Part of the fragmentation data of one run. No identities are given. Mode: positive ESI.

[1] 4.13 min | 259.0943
m/z        RA
=====================
96.0471    37
101.0873   38
122.0740   32
123.0759   69
125.0909   49
131.0829   38
154.1250   32
189.1133   43
205.1259   31
209.1062   32
215.0212   49
220.1592   73
222.0005   27
235.0698   43
239.0783   57
249.1385   43
259.0961   999

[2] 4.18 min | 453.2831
m/z        RA
=====================
98.1061    86
125.0957   145
140.0712   67
163.0770   65
173.1343   103
193.1168   65
225.0893   76
227.1293   390
228.1383   148
245.1383   282
246.1434   86
246.2972   78
249.1363   61
285.1300   78
337.1238   72
343.2564   72
351.2649   135
355.2615   139
357.2823   89
359.2986   80
371.2995   76
375.2447   82
399.6701   78
415.2330   126
416.2338   143
451.2325   280
451.2708   295
453.2865   999

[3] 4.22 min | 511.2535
m/z        RA
=====================
161.1151   56
181.1260   82
189.1149   60
200.1323   58
211.0955   73
249.1062   75
279.9802   58
282.0586   60
289.0854   69
321.1299   73
337.1142   81
351.2037   62
361.1387   69
365.1429   105
366.2332   103
377.7076   64
400.8267   60
413.2334   73
422.1411   69
435.7307   64
449.0723   60
465.2056   58
478.2853   77
491.3188   60
508.3023   69
508.6123   64
509.2616   210
511.2507   999

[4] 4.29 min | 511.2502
m/z        RA
=====================
97.1030    64
123.1148   43
179.0576   63
189.0609   46
208.1431   46
210.1066   45
220.0915   59
223.1839   79
233.1201   45
247.0758   46
294.1163   45
308.1494   48
390.1883   45
393.1582   45
463.1483   57
475.3318   46
479.2979   45
493.2782   52
493.3602   59
502.6860   66
502.7459   45
508.2829   61
508.3275   91
509.1990   54
509.2365   141
509.2761   111
509.3752   63
511.2505   999

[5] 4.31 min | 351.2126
m/z        RA
=====================
107.0856   28
109.0662   29
119.0889   41
123.0807   29
131.0071   28
142.9530   40
149.0121   26
150.0487   40
164.0673   26
167.0536   32
177.0938   34
178.0738   28
221.1613   30
230.1124   36
253.1154   29
277.2195   33
279.1861   25
291.1253   28
293.2136   25
301.1491   33
315.1440   38
327.0500   26
332.1565   30
335.1825   31
348.8912   28
349.1677   49
349.2027   45
351.2113   999

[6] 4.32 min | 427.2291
m/z        RA
=====================
99.0817    69
119.0850   64
139.0744   67
149.0607   72
161.1279   64
188.1406   64
190.1556   59
203.0797   84
240.1181   67
247.0806   91
250.0889   59
253.1366   96
263.1996   64
289.1447   81
303.1683   104
311.2234   59
312.2227   62
385.1778   91
407.3223   133
410.3478   62
411.2441   86
413.2607   67
414.0557   62
425.1649   64
425.1953   118
425.2415   74
425.3011   150
427.2296   999

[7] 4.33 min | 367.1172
m/z        RA
=====================
150.0643   24
160.0773   23
161.0971   24
163.0798   23
163.1174   34
177.0253   31
195.1367   34
211.0606   26
211.1041   22
221.1659   36
235.0404   22
243.0966   34
265.2144   22
282.1405   34
300.1704   30
303.2182   22
305.1454   22
307.1964   22
315.7121   49
325.9887   20
351.1691   27
365.1353   999
365.1935   42
365.2271   48

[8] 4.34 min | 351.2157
m/z        RA
=====================
107.0513   66
123.1150   57
135.0789   61
135.1182   64
149.0569   59
166.0547   55
167.0702   66
171.1080   97
180.0685   57
191.0734   81
197.0078   77
216.2734   81
220.1336   53
225.1515   55
244.1586   53
245.0756   86
246.1152   50
255.1651   53
257.8576   72
289.2601   59
291.1017   66
293.1678   105
306.2434   55
333.2048   92
334.1804   50
349.1569   55
349.2009   75
351.2133   999

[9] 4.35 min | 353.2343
m/z        RA
=====================
99.0441    65
101.0630   63
112.1133   54
113.0932   58
139.0743   56
149.1362   52
159.0999   63
181.0777   52
196.1001   72
204.0302   74
209.0530   61
209.0917   58
253.1014   54
261.0491   72
263.0779   54
269.1440   61
289.2348   67
292.1335   54
292.1645   52
301.2125   54
313.1042   52
320.1801   63
333.2991   52
335.2226   79
336.2619   74
351.1361   92
351.1751   144
351.2151   999

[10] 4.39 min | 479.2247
m/z        RA
=====================
127.0366   99
127.0742   110
130.0677   92
135.1163   185
149.0593   103
161.1357   92
193.1182   99
233.0811   120
245.0822   120
267.1038   96
267.1412   123
277.0878   120
287.1972   103
295.1628   96
345.1996   106
377.1790   113
388.0799   106
397.1048   99
399.2185   133
422.2827   150
424.2971   99
437.0396   123
460.2377   113
476.3064   212
477.0163   96
477.2420   127
477.2926   140
479.2243   999

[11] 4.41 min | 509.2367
m/z        RA
=====================
137.0955   122
146.0678   95
162.0624   95
162.1339   92
184.0860   82
190.1454   86
223.0991   89
275.0831   110
306.1824   89
323.0554   86
337.1043   134
389.1678   95
399.3288   86
409.1244   89
439.3319   140
448.0176   107
457.3776   113
464.9558   113
483.8191   82
489.3262   95
498.2962   89
506.2526   79
506.2838   92
506.3192   159
506.3485   257
507.2436   232
507.2899   86
509.2375   999

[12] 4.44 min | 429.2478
m/z        RA
=====================
81.0685    110
121.1031   96
135.0797   86
139.1166   117
142.1195   113
149.0239   100
157.0496   110
159.1208   100
177.1151   113
184.0590   117
259.1501   168
271.1511   161
284.8825   113
311.1969   137
315.1744   110
331.2710   100
343.1768   89
367.1441   113
372.2194   86
393.2575   103
413.2051   100
414.2532   96
416.8710   89
427.0835   100
427.1137   179
427.1740   106
427.2813   144
429.2472   999

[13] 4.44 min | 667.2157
m/z        RA
=====================
295.1020   24
337.1037   512
337.1970   23
338.1122   93
353.1006   999
354.0551   21
354.1031   162
355.1196   22
461.3321   24

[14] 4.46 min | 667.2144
m/z        RA
=====================
162.0678   22
326.1738   20
335.1892   29
337.1049   477
337.1989   48
338.1084   53
353.0182   20
353.0996   999
354.1004   203
355.1041   35

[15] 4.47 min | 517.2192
m/z        RA
=====================
123.1159   129
142.9380   676
145.0592   132
160.9507   135
166.1271   119
167.0265   107
189.0515   104
208.1380   97
232.1046   91
239.1580   91
271.1529   91
285.2031   91
310.2061   107
319.0633   94
386.6841   94
416.1348   107
416.2123   110
437.2673   107
470.1712   113
496.2513   107
501.3165   101
505.3393   122
514.3294   151
514.3682   104
515.2477   135
515.2822   132
515.3422   166
517.2195   999

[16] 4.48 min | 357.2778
m/z        RA
=====================
81.0706    61
96.0884    54
107.0854   57
135.1155   75
149.1320   54
161.1375   48
163.0740   75
163.1461   45
165.1251   43
174.1345   42
175.1461   99
177.1683   44
181.1236   61
189.1618   61
193.1236   41
195.1253   50
201.1611   54
209.1571   44
215.1824   89
229.1954   44
243.2127   45
247.1689   46
263.2006   52
264.2070   49
339.2589   97
355.2557   71
355.2878   102
357.2763   999

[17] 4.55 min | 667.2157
m/z        RA
=====================
145.0998   63
151.1091   43
201.1111   48
245.0785   61
290.0206   43
319.1154   46
322.1449   43
335.1047   47
335.1882   184
335.2262   66
337.1064   999
337.2011   57
338.1100   165
339.1104   43
339.1537   60
339.2140   105
351.1845   43
353.0169   61
353.1013   620
354.1044   191
355.1518   83
363.2553   43
390.2559   47
404.6661   50
609.2479   63
647.3824   70
665.3439   58
665.4248   43

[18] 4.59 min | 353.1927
m/z        RA
=====================
83.0477    46
89.0605    32
95.0845    33
99.0428    33
119.0853   73
137.0973   39
139.1332   36
171.1054   39
183.1322   33
185.0532   51
215.0056   35
219.1762   82
233.0774   54
243.2184   51
254.1436   41
272.0864   35
274.9816   46
281.1273   46
292.1578   33
311.2408   62
321.3934   33
323.1216   43
325.1759   39
329.0729   55
333.1978   65
351.1645   76
351.2089   80
353.1914   999

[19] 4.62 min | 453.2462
m/z        RA
=====================
110.9772   54
125.0953   73
163.1130   71
171.1205   78
190.9601   52
227.1257   113
233.0764   66
234.0811   51
247.1350   58
264.9037   56
308.1134   56
333.2733   65
342.0794   63
356.0453   56
385.1710   71
399.3224   112
399.3781   71
415.3164   58
417.3337   220
418.3452   78
419.1363   70
432.3113   52
433.2566   59
435.3531   63
450.0767   61
451.2172   106
451.2646   164
453.2476   999

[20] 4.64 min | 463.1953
m/z        RA
=====================
91.0553    82
95.0848    85
125.0952   94
137.0585   88
137.0986   75
139.1008   85
145.0863   82
197.0474   91
216.1263   82
233.0509   91
233.0891   104
261.1255   82
265.1789   79
271.1150   107
273.1283   82
293.1346   79
307.0268   104
339.1631   97
373.2655   132
403.1875   113
423.6512   104
429.2336   113
441.2255   97
447.3359   101
460.3083   170
461.2249   104
461.2473   135
463.1899   999

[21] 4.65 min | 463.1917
m/z        RA
=====================
99.0825    75
114.0600   70
143.0850   65
151.1488   70
156.0293   78
165.1322   78
168.0887   68
173.0358   73
183.0712   73
195.0079   94
233.0714   94
259.1487   75
284.1487   75
285.1404   86
310.1339   73
347.1049   143
349.1946   88
362.2678   133
370.7706   99
401.2236   96
447.3226   94
454.7590   70
457.7120   107
460.2729   122
461.2398   143
461.2873   83
461.3325   112
463.1923   999

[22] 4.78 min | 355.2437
m/z        RA
=====================
81.0726    65
93.0684    52
111.0810   52
119.0845   60
121.1009   54
165.0942   60
170.9901   56
171.1016   50
172.0384   52
181.1720   63
182.0783   73
193.0823   69
194.0507   67
202.0894   63
219.0933   60
221.1485   58
251.1365   73
251.7327   65
277.2103   65
281.2227   54
287.1378   63
291.2005   52
311.7232   60
336.2923   54
343.0522   54
353.2411   132
353.3891   80
355.2475   999

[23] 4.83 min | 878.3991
m/z        RA
=====================
90.0624    82
116.0727   62
169.0800   47
182.1100   60
236.1241   51
249.9155   51
271.1883   64
273.1895   60
279.1077   53
297.2454   53
301.1855   64
308.0914   147
308.1243   999
309.1313   75
326.1223   115
333.1788   62
365.1249   53
392.0316   53
440.9373   51
465.2579   55
478.9874   80
547.8918   51
563.3330   56
593.2677   156
594.2723   80
836.4399   56
875.5283   75
876.4036   62

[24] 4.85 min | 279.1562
m/z        RA
=====================
81.0695    71
83.0875    112
95.0836    67
106.0766   95
107.0867   76
109.0986   75
123.1162   63
135.1163   69
137.1309   54
141.0005   58
147.1179   93
156.0888   60
170.0745   56
173.0622   86
182.0932   160
184.0914   58
190.0943   71
193.1200   76
207.1019   60
210.1250   95
225.1325   65
233.0802   76
234.1414   67
236.8609   61
237.1181   80
237.1438   145
262.2317   78
279.1546   999

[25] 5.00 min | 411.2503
m/z        RA
=====================
409.2473   14
411.2502   999

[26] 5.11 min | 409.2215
m/z        RA
=====================
82.9449    62
83.0507    70
106.0278   103
109.1027   65
117.9966   87
147.1184   100
171.0322   106
175.0350   79
203.0657   65
212.1291   65
215.0594   76
222.0827   62
223.1282   76
225.1111   68
240.1588   84
249.8723   62
281.0848   97
283.1165   62
302.0711   68
335.0052   97
353.1950   92
355.1932   79
363.2745   76
373.7479   68
376.2811   87
389.1815   68
389.3227   68
409.2191   999

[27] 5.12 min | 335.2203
m/z        RA
=====================
81.0704    32
92.9249    25
105.0331   13
137.1349   24
141.0663   13
149.0616   32
150.0625   48
151.0960   22
171.0629   13
173.1181   14
181.0886   18
219.1371   21
231.1077   27
240.1502   34
248.7423   14
270.0988   16
277.1348   15
281.1552   18
296.3106   16
298.2461   15
299.1623   20
301.1417   18
317.2530   16
325.1618   33
332.0025   19
333.1656   23
333.2024   28
335.2170   999

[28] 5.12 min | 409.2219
m/z        RA
=====================
97.0988    48
107.0863   92
126.9845   50
135.0021   48
137.0620   67
159.1201   71
171.0137   46
184.1142   61
195.1191   59
206.1516   63
218.1983   50
223.1088   52
235.0548   84
236.0106   50
248.8374   57
250.2609   98
263.2368   50
267.0807   63
284.1882   46
322.2826   61
374.2733   50
389.0453   63
391.2833   96
407.2027   50
407.2441   155
407.3348   54
407.7083   57
409.2217   999

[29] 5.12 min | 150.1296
m/z        RA
=====================
105.0367   60
120.0834   19
128.0200   11
134.1004   30
135.0721   9
135.1046   157
136.1038   11
150.1275   999

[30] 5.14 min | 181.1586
m/z        RA
=====================
95.0867    50
107.0853   70
108.0794   62
109.1017   100
111.0804   95
123.1147   122
125.0949   120
131.9776   42
135.1176   60
138.1413   55
141.9555   42
179.1062   55
181.1571   999

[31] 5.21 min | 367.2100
m/z        RA
=====================
81.0729    28
89.0563    23
137.0582   22
143.1186   34
147.1160   24
152.1329   26
178.0643   26
196.1351   21
209.1548   28
211.0919   39
230.0856   27
288.1701   24
305.1675   28
319.2877   23
348.1753   23
364.1637   27
365.0439   28
365.1380   999
365.2263   213
365.2670   73
367.2105   134

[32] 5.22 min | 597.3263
m/z        RA
=====================
124.0786   61
135.0818   57
174.0857   61
177.0886   69
207.1019   61
227.1257   57
239.0744   65
249.1530   65
277.1103   65
279.1439   59
323.1912   52
337.1029   204
339.2202   57
353.1981   85
371.1919   73
397.2013   52
401.2040   52
452.2511   85
551.3145   81
559.2975   75
576.3681   59
576.6900   75
579.2833   52
585.3495   61
594.3280   67
595.3167   230
595.4327   123
597.3221   999

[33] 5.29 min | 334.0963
m/z        RA
=====================
105.0335   113
149.0597   999
150.0632   119
179.0008   22
197.0132   33
215.0215   36
334.0965   205

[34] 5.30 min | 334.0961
m/z        RA
=====================
105.0332   136
149.0593   999
150.0639   163
197.0123   47
215.0231   47
334.0972   238

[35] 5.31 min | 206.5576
m/z        RA
=====================
95.0520    72
105.0348   999
106.0342   54
124.0896   44
148.0673   64
159.1150   57
165.0950   57
165.1139   85
166.0645   51
168.9328   44
177.0010   59
178.9995   64
195.0128   54
195.0512   75
197.0077   183
204.0658   116

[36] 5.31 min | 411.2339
m/z        RA
=====================
112.0839   45
121.0982   50
130.0820   71
149.0589   237
149.1367   59
155.1038   52
171.1012   59
188.9987   46
190.1608   75
201.1473   103
211.0640   61
211.0912   73
217.1591   48
255.0030   50
267.0488   54
301.1564   71
321.1515   46
331.2116   50
339.2575   62
349.1276   55
357.2798   157
358.2811   57
385.0251   50
392.3362   54
397.3071   103
405.2874   86
409.2290   98
411.2326   999

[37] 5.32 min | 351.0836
m/z        RA
=====================
91.0527    71
105.0347   215
123.1181   82
143.0934   93
149.0592   824
152.1319   110
154.9939   65
194.1368   73
205.1918   62
221.0187   59
221.1344   62
223.1021   76
227.0623   82
228.9801   68
233.2117   68
248.2056   68
249.1682   62
250.1593   79
261.0463   82
283.1757   62
287.1413   68
289.1177   62
318.2713   110
319.2041   87
331.2953   93
349.1949   135
349.2426   110
351.0819   999

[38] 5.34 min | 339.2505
m/z        RA
=====================
337.1048   999
339.2509   148

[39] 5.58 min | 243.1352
m/z        RA
=====================
93.0704    88
109.1015   55
145.9706   45
173.0085   50
177.9962   75
203.1344   60
205.2010   55
207.9828   75
209.0501   48
225.0786   68
243.1342   999

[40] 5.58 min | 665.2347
m/z        RA
=====================
104.0659   40
111.0813   38
132.9945   65
165.0911   50
209.1183   44
211.0903   43
223.0827   41
256.9637   47
282.1430   40
337.1054   762
337.2251   53
338.1049   100
347.3785   44
351.1190   999
352.1331   247
353.1191   54
357.1249   40
365.1388   63
368.2905   44
380.2522   40
477.2316   41
505.4213   47
537.9713   49
549.2732   43
586.4674   49
662.3701   41
663.3296   97
663.4689   57

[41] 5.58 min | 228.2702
m/z        RA
=====================
81.0702    61
101.9343   42
127.1090   61
140.9904   54
145.0875   51
150.0769   77
157.0202   56
157.0811   47
195.0502   61
209.0875   63
211.1007   56
228.2689   999

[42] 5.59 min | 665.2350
m/z        RA
=====================
131.0715   26
155.0489   28
167.0911   21
195.0935   27
227.0034   26
264.0840   21
290.2626   23
334.2133   26
337.0535   46
337.1047   599
338.1069   104
338.2343   23
338.3047   26
339.1078   27
347.2118   29
351.1193   999
352.1277   161
353.1251   69
354.1107   31
354.2413   25
365.1347   25
393.2145   21
439.1661   21
538.4057   21
662.3544   42
663.3392   40
663.4034   34
663.4503   33

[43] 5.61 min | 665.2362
m/z        RA
=====================
275.1722   22
291.7907   22
329.1650   25
337.0284   23
337.1043   625
338.1074   156
351.0251   20
351.1209   999
352.1216   141
384.1218   23
437.3739   21
451.2704   38
661.3948   22
663.3255   26
663.4207   28

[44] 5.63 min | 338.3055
m/z        RA
=====================
320.2961   149
338.3047   999

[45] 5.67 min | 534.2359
m/z        RA
=====================
105.0360   157
121.0964   95
123.1165   60
144.9725   71
149.0596   999
150.0642   217
173.0959   60
193.0864   543
193.1422   101
210.1218   69
217.1422   67
219.1373   69
231.1492   71
291.1586   73
307.1140   314
308.1209   105
337.1098   71
351.1612   62
423.3546   64
426.2593   90
437.1749   71
448.0521   97
515.3077   62
523.3215   71
531.3316   107
531.3929   73
532.3504   116
532.3851   138

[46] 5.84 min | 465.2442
m/z        RA
=====================
81.0746    82
95.0874    90
161.1414   101
174.0899   132
177.1590   98
191.1047   82
194.1653   93
196.0213   90
205.1649   146
223.1879   73
228.1219   84
233.1975   87
235.1736   73
295.1091   70
305.3045   70
317.0765   70
341.2084   96
348.1994   79
374.1519   96
384.3394   110
386.1920   79
388.7868   79
447.3280   87
462.3795   101
463.2538   93
463.2942   160
463.3450   236
465.2459   999

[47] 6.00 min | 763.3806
m/z        RA
=====================
146.9802   30
163.0760   28
321.1458   113
365.1366   304
366.1336   24
418.2545   22
419.1838   67
419.2742   49
421.2319   999
422.2348   188
423.0997   35
423.2375   45

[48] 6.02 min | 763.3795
m/z        RA
=====================
115.0740   21
146.9816   49
163.0765   33
215.0230   25
221.0555   33
321.1480   113
365.0808   35
365.1375   505
366.1395   186
370.0804   23
417.2621   41
418.2588   26
419.1815   148
419.2706   31
420.2762   23
421.2311   999
422.2314   157
423.0965   49
423.2352   40
435.0935   38
437.0790   39
439.0736   23
468.1395   22
545.7580   22
583.3963   22

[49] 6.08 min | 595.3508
m/z        RA
=====================
85.1016    29
87.0424    34
89.0610    118
131.0726   28
133.0867   74
166.0901   43
177.1101   62
188.1039   26
204.1046   18
210.1196   30
221.1434   23
232.1277   33
247.2054   35
276.1552   24
283.1745   24
294.8225   20
323.8519   20
331.1750   18
333.2195   28
355.2379   23
407.2017   29
588.0156   50
588.3665   26
588.6974   19
592.3891   28
593.3453   58
593.6988   139
595.3511   999

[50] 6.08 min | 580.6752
m/z        RA
=====================
85.1022    28
89.0589    82
121.0628   39
131.0689   40
133.0862   56
144.0763   30
166.0881   62
177.1186   30
188.1072   56
199.1293   29
210.1170   29
232.1318   33
242.2858   25
243.1539   24
247.2056   32
276.1512   24
291.2306   25
311.1964   24
333.2150   24
451.2360   30
495.2567   29
573.3434   41
573.6866   47
577.7168   24
578.3704   50
578.6663   47
579.0204   139
580.6723   999

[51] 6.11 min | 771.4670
m/z        RA
=====================
89.0610    65
90.0636    11
121.0638   17
133.0855   73
165.0927   15
177.1142   36
243.1495   10
247.2078   13
265.1737   24
291.2276   23
335.2602   17
375.1967   16
407.2021   16
419.2208   18
451.2158   14
507.7806   12
639.3622   17
683.3810   10
728.4086   18
728.8964   11
760.4714   31
760.9606   26
767.5089   11
768.4577   17
768.9844   235
769.4891   208
769.9330   16
771.4632   999

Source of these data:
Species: Homo sapiens
Mass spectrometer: maXis
Study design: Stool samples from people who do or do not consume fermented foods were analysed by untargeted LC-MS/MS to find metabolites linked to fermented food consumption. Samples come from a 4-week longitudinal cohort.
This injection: material: feces
Data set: Danone fermentation study
